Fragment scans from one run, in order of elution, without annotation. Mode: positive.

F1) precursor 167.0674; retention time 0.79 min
(84.958 15%),(125.024 17%),(149.009 14%),(151.087 16%),(167.069 100%)

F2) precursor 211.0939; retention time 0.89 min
(82.028 38%),(83.023 26%),(105.038 26%),(120.084 28%),(147.946 21%),(149.062 20%),
(149.131 19%),(175.092 21%),(175.150 21%),(185.105 19%),(193.049 22%),(195.071 23%),
(195.133 17%),(211.092 100%)

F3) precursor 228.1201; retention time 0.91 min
(101.062 9%),(123.081 9%),(129.053 13%),(131.997 19%),(167.067 11%),(206.041 15%),
(209.045 7%),(210.036 11%),(211.097 14%),(211.928 10%),(228.120 100%)

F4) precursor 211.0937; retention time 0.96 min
(121.044 29%),(130.066 18%),(133.088 29%),(135.113 21%),(149.054 25%),(166.085 25%),
(194.057 28%),(194.913 11%),(195.060 23%),(195.120 26%),(211.092 100%)

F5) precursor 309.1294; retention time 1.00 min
(166.062 13%),(174.902 9%),(176.886 13%),(181.050 19%),(181.076 19%),(191.150 16%),
(207.060 18%),(239.929 20%),(249.109 24%),(251.166 20%),(290.125 18%),(307.113 21%),
(309.127 100%)

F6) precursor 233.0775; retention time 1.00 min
(107.081 15%),(113.060 13%),(169.019 15%),(179.011 17%),(179.040 11%),(184.085 13%),
(185.045 14%),(193.004 19%),(199.091 18%),(199.136 12%),(217.055 15%),(217.102 11%),
(217.140 12%),(233.080 100%)

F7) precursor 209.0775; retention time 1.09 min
(99.048 27%),(149.062 23%),(173.126 14%),(191.070 24%),(193.123 20%),(201.004 20%),
(209.077 100%)

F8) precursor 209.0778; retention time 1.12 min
(99.044 15%),(113.058 5%),(133.088 11%),(143.001 8%),(149.065 14%),(153.094 19%),
(170.129 11%),(193.004 14%),(193.080 15%),(197.070 7%),(209.079 100%)

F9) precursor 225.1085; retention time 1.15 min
(151.107 16%),(158.972 20%),(189.057 30%),(206.081 14%),(206.971 9%),(207.097 11%),
(225.109 100%)

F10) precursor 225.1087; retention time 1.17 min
(127.106 19%),(155.094 23%),(159.973 25%),(162.007 19%),(167.047 13%),(167.071 28%),
(184.967 18%),(197.054 14%),(209.114 29%),(209.163 19%),(225.110 100%)

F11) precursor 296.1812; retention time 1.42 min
(99.084 5%),(136.073 9%),(155.019 5%),(165.101 8%),(183.099 100%),(184.101 32%),
(201.108 7%),(211.195 4%),(232.025 5%),(236.016 4%),(237.100 7%),(274.747 3%),
(279.172 7%),(285.025 8%)

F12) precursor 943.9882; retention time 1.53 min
(198.931 3%),(217.966 3%),(366.138 6%),(635.184 7%),(641.030 7%),(704.849 5%),
(793.193 11%),(813.763 10%),(819.357 12%),(820.805 9%),(851.666 14%),(930.491 4%),
(935.010 4%),(943.991 100%)

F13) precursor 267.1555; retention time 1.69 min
(81.073 18%),(115.076 12%),(181.087 9%),(194.124 12%),(207.066 13%),(225.101 11%),
(245.128 10%),(248.940 11%),(251.176 12%),(251.202 14%),(252.181 12%),(262.031 10%),
(265.206 10%),(267.156 100%)

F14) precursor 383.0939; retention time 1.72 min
(117.098 13%),(120.079 8%),(127.036 10%),(143.106 8%),(173.155 9%),(183.096 10%),
(209.076 8%),(221.040 13%),(225.110 22%),(236.996 8%),(270.146 9%),(276.881 9%),
(331.205 12%),(383.097 100%)

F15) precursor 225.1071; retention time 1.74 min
(123.081 18%),(128.852 18%),(166.132 18%),(172.119 22%),(177.050 22%),(179.144 18%),
(181.087 20%),(182.070 23%),(182.984 22%),(209.076 16%),(223.076 14%),(225.110 100%)

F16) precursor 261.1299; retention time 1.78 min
(99.052 5%),(101.061 5%),(105.034 4%),(135.044 5%),(136.073 5%),(157.024 4%),
(161.015 4%),(169.003 5%),(183.052 5%),(189.126 7%),(245.070 4%),(247.046 4%),
(249.075 5%),(261.130 100%)

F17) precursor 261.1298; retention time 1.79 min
(78.008 11%),(113.063 6%),(139.044 9%),(143.105 7%),(156.115 12%),(164.920 6%),
(182.048 5%),(208.104 7%),(221.147 6%),(227.131 6%),(242.072 4%),(245.084 11%),
(261.129 100%)

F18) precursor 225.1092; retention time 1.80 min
(93.070 23%),(107.048 25%),(121.085 25%),(138.123 5%),(146.101 36%),(149.133 22%),
(161.002 38%),(194.910 33%),(195.052 8%),(207.071 25%),(225.111 100%)

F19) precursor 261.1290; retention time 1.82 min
(112.937 14%),(143.106 8%),(197.051 9%),(198.019 10%),(207.137 13%),(214.902 16%),
(225.041 14%),(230.076 9%),(231.092 17%),(233.039 14%),(237.051 12%),(242.134 13%),
(243.136 11%),(261.132 100%)

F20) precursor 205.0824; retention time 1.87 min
(92.107 4%),(121.035 20%),(145.049 17%),(147.030 8%),(153.960 15%),(165.942 15%),
(166.093 12%),(181.949 22%),(184.088 13%),(192.068 33%),(193.007 15%),(194.996 20%),
(205.080 100%)

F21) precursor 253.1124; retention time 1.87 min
(93.059 28%),(111.081 25%),(155.119 28%),(166.096 33%),(193.081 49%),(195.063 32%),
(202.070 36%),(223.035 32%),(234.150 26%),(234.952 100%),(235.096 33%),(235.206 27%),
(240.112 28%),(253.110 48%)

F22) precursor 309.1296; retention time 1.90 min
(101.060 25%),(113.060 22%),(141.092 27%),(167.000 30%),(183.105 20%),(191.114 24%),
(212.070 24%),(245.109 34%),(255.187 30%),(267.152 21%),(269.903 30%),(275.137 23%),
(293.097 34%),(309.130 100%)

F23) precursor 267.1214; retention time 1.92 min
(184.101 100%),(192.092 67%),(208.101 70%),(208.990 67%),(212.921 64%),(214.163 85%),
(223.109 51%),(248.079 85%),(248.933 39%),(249.150 33%),(250.066 97%),(250.154 51%),
(251.147 61%),(251.175 64%)

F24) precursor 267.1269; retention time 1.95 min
(113.064 25%),(149.041 28%),(174.092 14%),(180.060 25%),(207.077 15%),(221.061 16%),
(232.972 25%),(245.964 23%),(249.094 25%),(249.115 18%),(250.970 20%),(251.106 29%),
(265.132 16%),(267.127 100%)

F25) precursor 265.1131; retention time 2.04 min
(109.066 9%),(120.079 12%),(161.037 10%),(162.002 13%),(177.005 9%),(201.055 13%),
(205.087 12%),(223.097 21%),(224.098 10%),(239.048 11%),(249.050 10%),(249.166 12%),
(263.077 12%),(265.113 100%)

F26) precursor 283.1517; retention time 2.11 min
(123.059 15%),(134.998 19%),(142.090 17%),(162.098 22%),(167.108 16%),(179.030 19%),
(184.959 19%),(212.096 19%),(221.114 20%),(231.137 19%),(239.027 16%),(247.093 30%),
(253.067 17%),(283.149 100%)

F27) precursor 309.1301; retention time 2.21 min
(86.098 20%),(152.941 25%),(154.054 19%),(167.093 30%),(185.081 23%),(188.078 26%),
(202.047 22%),(221.989 20%),(249.144 20%),(272.084 30%),(276.891 20%),(294.029 22%),
(301.005 19%),(309.131 100%)

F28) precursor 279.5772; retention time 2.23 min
(83.025 26%),(88.045 25%),(98.979 20%),(122.067 20%),(165.053 22%),(185.087 35%),
(203.024 27%),(209.082 23%),(211.055 33%),(218.982 20%),(259.059 37%),(268.073 100%),
(271.053 23%),(277.070 63%)

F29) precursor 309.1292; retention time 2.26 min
(97.029 76%),(98.058 76%),(113.092 90%),(126.053 100%),(127.041 80%),(127.113 71%),
(206.991 66%),(217.108 66%),(225.992 66%),(242.168 90%),(276.060 78%),(283.095 78%),
(301.001 71%),(307.117 83%)

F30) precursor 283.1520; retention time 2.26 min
(114.072 37%),(145.066 21%),(149.058 22%),(163.101 21%),(165.035 34%),(184.020 37%),
(201.968 28%),(206.124 26%),(208.050 24%),(227.891 26%),(252.120 22%),(260.023 25%),
(265.141 38%),(283.149 100%)

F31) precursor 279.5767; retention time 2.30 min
(98.981 13%),(113.059 14%),(153.057 14%),(167.985 13%),(183.062 28%),(185.082 61%),
(223.058 16%),(232.052 13%),(233.064 14%),(259.067 20%),(263.089 14%),(268.070 100%),
(270.061 13%),(277.080 30%)

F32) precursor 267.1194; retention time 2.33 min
(97.064 16%),(131.977 26%),(165.091 24%),(183.100 25%),(185.078 25%),(191.078 26%),
(209.091 17%),(211.055 26%),(211.086 20%),(225.104 25%),(233.122 18%),(257.068 33%),
(265.148 21%),(267.122 100%)

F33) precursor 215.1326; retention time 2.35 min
(95.064 20%),(96.090 12%),(114.115 15%),(136.911 12%),(137.093 14%),(155.107 14%),
(179.030 16%),(181.849 18%),(196.100 19%),(197.118 15%),(197.157 19%),(203.931 13%),
(205.033 12%),(215.132 100%)

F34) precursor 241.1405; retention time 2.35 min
(91.051 16%),(158.997 15%),(161.028 22%),(161.106 23%),(165.091 23%),(165.114 18%),
(178.995 13%),(183.138 16%),(207.135 30%),(212.085 17%),(222.066 23%),(223.095 21%),
(224.131 15%),(241.139 100%)

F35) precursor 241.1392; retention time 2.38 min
(83.048 10%),(86.099 12%),(99.044 9%),(109.066 14%),(123.070 12%),(127.036 9%),
(152.147 10%),(175.126 11%),(181.015 10%),(184.104 10%),(186.074 12%),(197.051 10%),
(207.143 10%),(241.140 100%)

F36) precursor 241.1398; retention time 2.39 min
(99.044 16%),(119.084 14%),(127.041 15%),(132.098 14%),(153.126 14%),(163.073 13%),
(163.114 14%),(177.090 14%),(198.115 15%),(204.073 21%),(213.017 22%),(222.114 16%),
(224.121 17%),(241.140 100%)

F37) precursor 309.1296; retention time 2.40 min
(85.040 31%),(101.060 24%),(166.062 27%),(196.093 34%),(221.014 30%),(236.965 25%),
(239.098 42%),(249.115 55%),(277.070 30%),(279.089 24%),(281.132 29%),(291.160 29%),
(291.191 25%),(309.129 100%)

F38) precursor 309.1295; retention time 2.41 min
(87.085 19%),(117.091 11%),(179.070 9%),(224.125 11%),(249.109 16%),(250.117 10%),
(251.091 10%),(261.007 10%),(265.109 9%),(267.116 11%),(293.111 9%),(294.186 13%),
(307.124 10%),(309.132 100%)

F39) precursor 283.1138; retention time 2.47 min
(97.102 8%),(104.934 11%),(143.072 8%),(153.101 17%),(182.992 8%),(183.111 10%),
(199.063 10%),(247.130 9%),(261.046 8%),(265.136 28%),(267.162 8%),(268.078 13%),
(281.134 22%),(283.115 100%)

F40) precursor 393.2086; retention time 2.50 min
(149.021 19%),(162.068 20%),(180.081 20%),(181.044 23%),(202.058 20%),(205.087 28%),
(206.081 24%),(213.107 20%),(214.073 20%),(284.105 23%),(293.005 22%),(325.059 22%),
(337.663 25%),(393.204 100%)

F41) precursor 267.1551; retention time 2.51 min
(107.050 19%),(123.117 20%),(171.081 18%),(177.018 24%),(187.069 16%),(209.116 20%),
(218.095 20%),(225.109 17%),(237.122 23%),(239.042 20%),(249.111 47%),(260.094 22%),
(265.151 17%),(267.158 100%)

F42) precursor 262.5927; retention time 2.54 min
(124.993 21%),(128.988 23%),(131.088 23%),(155.039 21%),(165.022 22%),(172.093 21%),
(176.058 26%),(177.005 28%),(188.057 24%),(190.121 22%),(233.076 26%),(247.137 36%),
(251.084 100%),(260.090 88%)

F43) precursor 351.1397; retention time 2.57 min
(95.089 30%),(169.066 26%),(185.081 37%),(188.992 32%),(219.052 26%),(225.083 34%),
(250.079 35%),(273.014 25%),(277.067 25%),(301.109 30%),(307.047 32%),(332.113 29%),
(333.137 25%),(351.143 100%)

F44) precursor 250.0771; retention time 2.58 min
(107.047 13%),(177.008 11%),(184.058 13%),(187.034 10%),(191.109 11%),(192.098 10%),
(193.066 26%),(201.006 11%),(210.953 10%),(215.127 10%),(229.062 11%),(233.073 13%),
(247.068 11%),(250.078 100%)

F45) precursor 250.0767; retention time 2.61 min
(97.028 29%),(107.052 26%),(115.036 38%),(133.047 32%),(163.150 37%),(184.126 28%),
(191.092 29%),(193.062 50%),(201.010 56%),(202.070 27%),(231.022 29%),(234.953 36%),
(243.062 37%),(250.080 100%)

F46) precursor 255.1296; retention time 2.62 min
(109.106 30%),(137.101 29%),(191.142 21%),(194.980 23%),(195.102 100%),(195.138 21%),
(196.104 22%),(203.073 21%),(206.078 28%),(224.083 26%),(237.116 22%),(237.146 27%),
(238.153 25%),(255.126 69%)

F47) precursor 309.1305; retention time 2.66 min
(86.098 20%),(99.022 16%),(107.050 23%),(163.040 21%),(185.046 16%),(207.051 19%),
(235.065 17%),(240.072 20%),(245.047 23%),(249.056 27%),(280.115 17%),(307.113 22%),
(307.155 33%),(309.129 100%)

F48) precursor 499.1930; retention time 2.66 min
(137.058 32%),(169.133 16%),(205.127 15%),(247.027 19%),(261.107 17%),(265.107 14%),
(267.127 21%),(267.163 16%),(268.153 17%),(270.185 16%),(326.137 17%),(497.193 30%),
(497.262 14%),(499.195 100%)

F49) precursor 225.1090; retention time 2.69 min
(85.016 27%),(99.046 21%),(105.036 17%),(114.062 18%),(121.123 18%),(123.106 22%),
(127.084 21%),(139.040 28%),(188.967 18%),(197.026 17%),(206.118 19%),(207.144 21%),
(209.156 18%),(225.111 100%)

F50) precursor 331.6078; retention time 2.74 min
(98.975 23%),(105.053 25%),(112.997 26%),(149.038 23%),(168.055 22%),(195.016 28%),
(216.048 23%),(237.020 25%),(258.068 24%),(264.035 28%),(271.047 27%),(295.068 22%),
(320.104 100%),(329.106 23%)

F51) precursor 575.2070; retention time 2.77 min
(151.037 16%),(181.052 31%),(211.057 15%),(265.102 16%),(267.159 30%),(335.157 18%),
(343.104 19%),(355.040 16%),(360.082 18%),(388.177 15%),(400.109 18%),(524.151 17%),
(547.133 17%),(575.210 100%)

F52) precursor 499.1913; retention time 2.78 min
(85.031 16%),(261.110 19%),(267.157 16%),(281.132 21%),(283.151 31%),(290.091 16%),
(335.204 22%),(354.083 17%),(368.233 19%),(371.109 19%),(372.049 16%),(411.155 20%),
(449.123 16%),(499.191 100%)

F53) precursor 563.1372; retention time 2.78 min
(115.038 15%),(120.079 16%),(209.154 17%),(242.993 17%),(265.024 15%),(307.153 22%),
(319.112 18%),(321.092 16%),(321.130 44%),(323.142 17%),(329.081 16%),(375.067 22%),
(556.806 16%),(563.135 100%)

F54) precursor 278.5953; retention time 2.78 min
(99.052 77%),(111.043 54%),(112.990 52%),(122.076 79%),(140.181 46%),(145.056 52%),
(185.080 46%),(211.068 71%),(217.082 52%),(227.115 83%),(237.113 46%),(258.074 58%),
(259.121 83%),(267.090 100%)

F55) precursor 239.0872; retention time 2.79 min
(95.050 62%),(120.081 68%),(135.044 81%),(163.078 68%),(168.044 68%),(181.079 70%),
(192.045 62%),(192.105 100%),(197.017 62%),(200.944 68%),(209.079 72%),(220.105 68%),
(230.063 66%),(239.088 70%)

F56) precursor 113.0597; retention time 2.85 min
(112.086 24%),(112.618 10%),(112.880 12%),(113.059 100%)

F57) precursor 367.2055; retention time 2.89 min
(181.055 43%),(188.067 18%),(201.122 17%),(206.121 19%),(218.126 52%),(236.135 67%),
(245.084 19%),(261.084 18%),(279.062 25%),(294.220 19%),(349.180 28%),(352.896 18%),
(365.196 31%),(367.205 100%)

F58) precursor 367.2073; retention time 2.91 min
(109.027 22%),(128.035 18%),(135.083 19%),(181.079 18%),(215.036 19%),(236.136 35%),
(236.169 19%),(249.112 18%),(278.145 18%),(295.078 18%),(305.085 21%),(349.170 24%),
(351.211 24%),(367.208 100%)

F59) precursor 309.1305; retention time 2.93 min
(127.110 22%),(151.046 29%),(181.049 24%),(183.065 22%),(199.046 22%),(201.012 29%),
(203.002 22%),(206.064 28%),(237.036 26%),(255.006 33%),(274.206 26%),(289.135 26%),
(307.150 39%),(309.129 100%)

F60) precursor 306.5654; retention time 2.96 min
(93.040 93%),(98.069 81%),(117.070 100%),(155.049 98%),(181.035 74%),(184.061 93%),
(210.036 93%),(213.130 86%),(238.082 76%),(250.996 74%),(279.082 74%),(285.093 83%),
(289.144 79%),(295.047 74%)

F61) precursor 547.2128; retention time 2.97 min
(129.103 5%),(137.059 5%),(252.080 5%),(267.157 10%),(303.122 6%),(305.138 7%),
(365.035 6%),(407.183 5%),(455.694 5%),(519.784 6%),(526.992 5%),(533.186 5%),
(545.170 5%),(547.217 100%)

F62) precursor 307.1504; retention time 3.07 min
(95.089 7%),(99.056 7%),(105.073 7%),(115.111 7%),(153.126 7%),(157.067 8%),
(176.023 8%),(192.090 11%),(263.107 9%),(266.154 8%),(289.139 8%),(291.104 11%),
(305.075 9%),(307.153 100%)

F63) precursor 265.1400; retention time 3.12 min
(109.064 11%),(119.052 11%),(159.082 10%),(167.106 10%),(168.075 10%),(173.053 16%),
(200.042 11%),(203.073 10%),(205.088 12%),(216.085 11%),(235.106 10%),(249.150 10%),
(263.144 10%),(265.140 100%)

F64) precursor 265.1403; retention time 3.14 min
(84.959 5%),(106.953 4%),(167.108 5%),(173.103 5%),(177.008 4%),(190.065 9%),
(205.093 6%),(209.120 11%),(210.117 5%),(217.088 8%),(223.097 6%),(234.083 5%),
(249.149 6%),(265.142 100%)

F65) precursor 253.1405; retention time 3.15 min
(121.063 14%),(168.119 14%),(173.103 11%),(201.173 13%),(207.094 15%),(208.073 14%),
(216.929 13%),(219.102 16%),(222.758 13%),(231.058 14%),(233.973 12%),(234.948 20%),
(241.094 15%),(253.142 100%)

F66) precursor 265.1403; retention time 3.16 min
(95.085 9%),(113.060 6%),(125.058 5%),(168.075 5%),(189.088 4%),(191.106 5%),
(205.090 10%),(209.039 5%),(217.940 5%),(246.098 6%),(248.978 6%),(249.145 7%),
(263.127 5%),(265.140 100%)

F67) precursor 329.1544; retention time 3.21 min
(135.125 17%),(137.060 19%),(155.049 17%),(167.067 19%),(179.109 30%),(201.035 22%),
(202.129 18%),(211.072 43%),(225.096 17%),(295.184 24%),(311.097 19%),(311.125 22%),
(327.652 20%),(329.158 100%)

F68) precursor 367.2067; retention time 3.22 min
(94.064 10%),(123.116 10%),(169.081 11%),(194.115 10%),(205.130 12%),(211.105 11%),
(300.093 13%),(319.118 10%),(331.191 10%),(349.204 18%),(359.081 12%),(365.137 11%),
(365.190 28%),(367.209 100%)

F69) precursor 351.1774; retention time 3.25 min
(197.135 17%),(223.171 13%),(244.040 14%),(255.142 15%),(258.087 19%),(267.152 18%),
(293.172 15%),(295.146 16%),(315.079 15%),(317.097 16%),(327.180 15%),(333.165 32%),
(341.111 15%),(351.177 100%)

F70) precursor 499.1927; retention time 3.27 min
(151.036 18%),(233.077 23%),(258.065 15%),(267.153 15%),(291.118 31%),(291.155 17%),
(295.053 20%),(305.024 16%),(344.111 20%),(369.103 22%),(496.261 20%),(497.182 29%),
(497.252 27%),(499.187 100%)

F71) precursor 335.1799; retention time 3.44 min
(125.098 12%),(167.071 21%),(182.053 14%),(193.090 13%),(217.038 12%),(221.097 14%),
(253.098 13%),(265.070 13%),(277.145 13%),(281.149 14%),(316.091 14%),(317.179 18%),
(333.063 14%),(335.181 100%)

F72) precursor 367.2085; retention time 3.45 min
(181.050 15%),(193.090 17%),(251.125 18%),(252.127 19%),(293.140 13%),(330.177 15%),
(332.181 14%),(332.265 15%),(337.132 14%),(349.143 13%),(349.194 24%),(357.099 15%),
(365.195 42%),(367.209 100%)

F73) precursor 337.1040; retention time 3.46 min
(95.052 23%),(133.077 24%),(159.085 21%),(161.090 20%),(275.148 27%),(279.155 15%),
(281.840 17%),(303.199 22%),(319.108 15%),(319.162 17%),(329.089 15%),(329.877 19%),
(335.184 22%),(337.103 100%)

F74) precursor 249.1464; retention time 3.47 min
(110.054 9%),(113.056 10%),(177.936 9%),(203.016 6%),(205.081 10%),(207.955 6%),
(209.062 14%),(217.076 8%),(219.082 7%),(227.125 7%),(231.146 9%),(233.159 9%),
(245.068 7%),(249.145 100%)

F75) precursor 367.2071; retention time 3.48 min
(98.987 15%),(125.098 18%),(165.096 17%),(183.084 17%),(231.119 16%),(250.138 16%),
(262.125 15%),(281.112 22%),(289.088 15%),(327.137 20%),(350.207 17%),(365.124 14%),
(365.194 40%),(367.208 100%)

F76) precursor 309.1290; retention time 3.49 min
(121.101 22%),(123.026 23%),(131.036 32%),(132.999 29%),(143.110 25%),(167.029 24%),
(171.122 27%),(198.092 30%),(215.182 23%),(228.110 31%),(233.158 24%),(299.097 23%),
(307.149 26%),(309.129 100%)

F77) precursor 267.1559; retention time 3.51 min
(99.046 17%),(99.074 18%),(110.067 16%),(131.059 24%),(135.079 17%),(139.077 23%),
(158.985 19%),(171.970 21%),(180.081 20%),(205.119 16%),(221.135 19%),(249.006 18%),
(265.100 28%),(267.155 100%)

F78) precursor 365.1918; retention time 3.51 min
(93.032 15%),(147.109 16%),(180.084 15%),(219.100 16%),(229.077 14%),(258.116 18%),
(287.117 14%),(294.145 17%),(300.056 15%),(324.991 16%),(332.211 14%),(363.183 21%),
(363.216 23%),(365.196 100%)

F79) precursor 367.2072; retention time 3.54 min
(125.095 26%),(129.062 30%),(165.092 28%),(180.988 23%),(215.021 32%),(221.876 32%),
(311.098 24%),(331.191 23%),(331.220 23%),(347.207 25%),(349.198 41%),(352.044 23%),
(365.197 57%),(367.206 100%)

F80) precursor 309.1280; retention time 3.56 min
(95.089 28%),(116.966 37%),(117.092 28%),(159.080 26%),(165.096 34%),(225.109 26%),
(245.047 60%),(257.195 25%),(265.104 29%),(275.197 27%),(277.143 28%),(281.102 32%),
(283.115 26%),(309.130 100%)

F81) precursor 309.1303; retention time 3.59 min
(119.143 43%),(159.115 33%),(171.081 29%),(177.090 31%),(178.146 32%),(193.120 29%),
(201.077 31%),(243.120 36%),(245.046 49%),(288.107 34%),(291.191 31%),(292.201 30%),
(293.210 42%),(309.131 100%)

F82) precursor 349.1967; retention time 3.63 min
(120.936 15%),(153.094 12%),(242.087 20%),(260.129 12%),(263.122 15%),(282.154 17%),
(283.042 13%),(289.189 14%),(300.097 12%),(309.204 12%),(313.166 19%),(333.170 15%),
(347.177 25%),(349.199 100%)

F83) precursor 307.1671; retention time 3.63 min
(107.052 51%),(113.058 40%),(131.042 40%),(139.110 54%),(165.088 39%),(167.054 48%),
(171.109 42%),(183.100 39%),(185.132 46%),(215.959 52%),(235.093 39%),(247.074 49%),
(286.085 55%),(307.164 100%)

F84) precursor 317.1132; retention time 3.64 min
(155.052 16%),(158.999 15%),(176.034 12%),(182.965 12%),(185.038 23%),(199.072 12%),
(201.004 21%),(207.020 19%),(224.047 13%),(239.131 12%),(249.023 14%),(291.048 13%),
(299.208 17%),(317.112 100%)

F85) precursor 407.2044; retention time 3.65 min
(89.061 15%),(145.054 17%),(153.146 13%),(161.093 14%),(177.050 13%),(177.098 13%),
(191.147 15%),(203.198 15%),(212.085 15%),(251.119 25%),(335.664 14%),(405.186 34%),
(405.233 15%),(407.208 100%)

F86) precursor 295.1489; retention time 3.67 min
(95.085 65%),(107.049 100%),(123.121 81%),(133.061 90%),(149.060 58%),(161.091 62%),
(167.104 62%),(177.100 48%),(189.115 77%),(225.087 67%),(249.109 96%),(259.164 50%),
(260.178 56%),(293.172 58%)

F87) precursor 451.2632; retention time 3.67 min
(85.040 30%),(187.106 28%),(222.081 33%),(227.125 38%),(249.110 40%),(305.173 28%),
(326.079 33%),(333.170 41%),(394.204 30%),(407.364 30%),(433.268 30%),(449.214 33%),
(449.255 56%),(451.261 100%)

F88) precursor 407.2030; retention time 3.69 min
(123.041 13%),(167.054 11%),(185.054 12%),(193.085 10%),(217.147 14%),(251.126 51%),
(252.133 16%),(293.131 13%),(303.155 12%),(346.140 13%),(371.206 14%),(390.146 11%),
(405.221 11%),(407.208 100%)

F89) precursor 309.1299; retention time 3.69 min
(126.053 33%),(128.082 25%),(149.094 24%),(176.050 29%),(229.116 34%),(250.145 25%),
(258.193 25%),(270.064 29%),(273.143 55%),(283.082 24%),(291.201 26%),(293.189 25%),
(294.080 24%),(309.129 100%)

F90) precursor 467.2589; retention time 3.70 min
(98.973 25%),(179.056 25%),(195.060 28%),(204.079 29%),(207.135 25%),(223.053 25%),
(251.124 60%),(305.173 28%),(321.100 25%),(351.174 30%),(424.815 30%),(465.217 31%),
(465.259 81%),(467.261 100%)

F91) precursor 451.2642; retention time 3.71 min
(137.095 14%),(253.101 14%),(255.101 14%),(305.051 14%),(335.182 14%),(387.119 21%),
(414.254 15%),(433.208 21%),(433.253 16%),(435.273 15%),(441.074 15%),(449.218 26%),
(449.253 59%),(451.269 100%)

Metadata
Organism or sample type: Homo sapiens
Acquired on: maXis
This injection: clinical group: healthy; method: reverse phase C18, positive ESI, Maxis Impact II; time: Week 6; material: skin swab, chest
Data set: Lululemon clothes study
Tags: clothes, beauty
